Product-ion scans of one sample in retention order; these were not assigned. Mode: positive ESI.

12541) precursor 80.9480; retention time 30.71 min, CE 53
strong (>30%): 54.034 53.998

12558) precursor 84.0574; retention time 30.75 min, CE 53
strong (>30%): 56.050
medium (5-30%): 51.932

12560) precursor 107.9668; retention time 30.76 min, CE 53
strong (>30%): 63.000 74.935

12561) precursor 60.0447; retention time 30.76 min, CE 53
strong (>30%): 60.081
medium (5-30%): 60.045

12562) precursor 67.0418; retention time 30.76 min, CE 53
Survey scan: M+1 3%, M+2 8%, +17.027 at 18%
strong (>30%): 64.563

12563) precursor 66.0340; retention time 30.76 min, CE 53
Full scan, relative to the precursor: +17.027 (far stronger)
strong (>30%): 66.034
weak (<5%): 53.988 55.885 63.493

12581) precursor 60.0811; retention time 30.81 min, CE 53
strong (>30%): 60.081
medium (5-30%): 60.045

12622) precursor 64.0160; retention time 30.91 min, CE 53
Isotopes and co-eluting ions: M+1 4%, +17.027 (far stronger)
strong (>30%): 64.019 51.858

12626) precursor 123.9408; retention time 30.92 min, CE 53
strong (>30%): 77.091 82.945
medium (5-30%): 59.068 80.049

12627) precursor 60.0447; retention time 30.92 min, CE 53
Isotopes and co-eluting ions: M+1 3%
strong (>30%): 57.592

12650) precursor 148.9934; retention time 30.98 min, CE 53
strong (>30%): 84.673 78.650 109.064 82.848 83.659 85.928 135.575 70.372 55.492 54.552

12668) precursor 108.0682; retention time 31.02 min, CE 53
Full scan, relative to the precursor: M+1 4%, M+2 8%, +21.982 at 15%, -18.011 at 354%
strong (>30%): 63.000
medium (5-30%): 56.087

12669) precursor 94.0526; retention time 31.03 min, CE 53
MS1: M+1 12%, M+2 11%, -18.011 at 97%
strong (>30%): 52.019 53.026 90.933

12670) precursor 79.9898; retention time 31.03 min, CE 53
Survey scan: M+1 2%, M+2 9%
strong (>30%): 50.558 58.158

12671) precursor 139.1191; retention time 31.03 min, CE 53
strong (>30%): 121.040 98.060 92.110

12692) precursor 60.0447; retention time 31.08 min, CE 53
strong (>30%): 51.818 50.549 55.654

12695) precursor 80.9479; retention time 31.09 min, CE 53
strong (>30%): 54.034 53.998

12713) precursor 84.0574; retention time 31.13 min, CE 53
strong (>30%): 56.050 72.590 74.448 63.834 74.239 69.345 63.325

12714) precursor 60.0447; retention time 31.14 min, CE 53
strong (>30%): 60.081
medium (5-30%): 60.045

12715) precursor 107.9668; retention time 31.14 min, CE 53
strong (>30%): 63.000 72.081

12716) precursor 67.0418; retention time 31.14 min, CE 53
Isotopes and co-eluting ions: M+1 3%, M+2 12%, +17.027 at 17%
strong (>30%): 57.544 52.555

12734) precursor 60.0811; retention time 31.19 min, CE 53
strong (>30%): 60.081
weak (<5%): 56.957

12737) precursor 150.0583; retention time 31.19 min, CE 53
strong (>30%): 61.011 56.050 104.053

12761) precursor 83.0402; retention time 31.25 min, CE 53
strong (>30%): 68.630 51.201 60.526

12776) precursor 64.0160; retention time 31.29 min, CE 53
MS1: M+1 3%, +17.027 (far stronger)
strong (>30%): 64.018 59.215 51.575 54.086

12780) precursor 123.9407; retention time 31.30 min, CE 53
strong (>30%): 77.091 119.890

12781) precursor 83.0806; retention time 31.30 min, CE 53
strong (>30%): 55.371

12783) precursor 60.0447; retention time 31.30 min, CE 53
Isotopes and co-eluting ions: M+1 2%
strong (>30%): 57.305

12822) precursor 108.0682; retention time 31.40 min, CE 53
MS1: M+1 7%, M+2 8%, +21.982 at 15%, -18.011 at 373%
strong (>30%): 63.000
medium (5-30%): 80.026 72.081

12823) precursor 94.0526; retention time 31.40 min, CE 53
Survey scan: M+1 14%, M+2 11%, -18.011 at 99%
strong (>30%): 52.019 87.735 53.026 76.231 86.743 52.566 81.342 51.710

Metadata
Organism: Mus musculus
Mass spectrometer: Thermo Q Exactive Orbitrap
Time: 4 h after injection
Material: duodenum intestinal content
Dose: 3 µg per mouse
Treatment: intracerebroventricular leptin
This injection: chromatography: HILIC; Merck SeQuant ZIC-HILIC (150 x 2.1 mm, 5 µm); sample source: Intestinal content
Study: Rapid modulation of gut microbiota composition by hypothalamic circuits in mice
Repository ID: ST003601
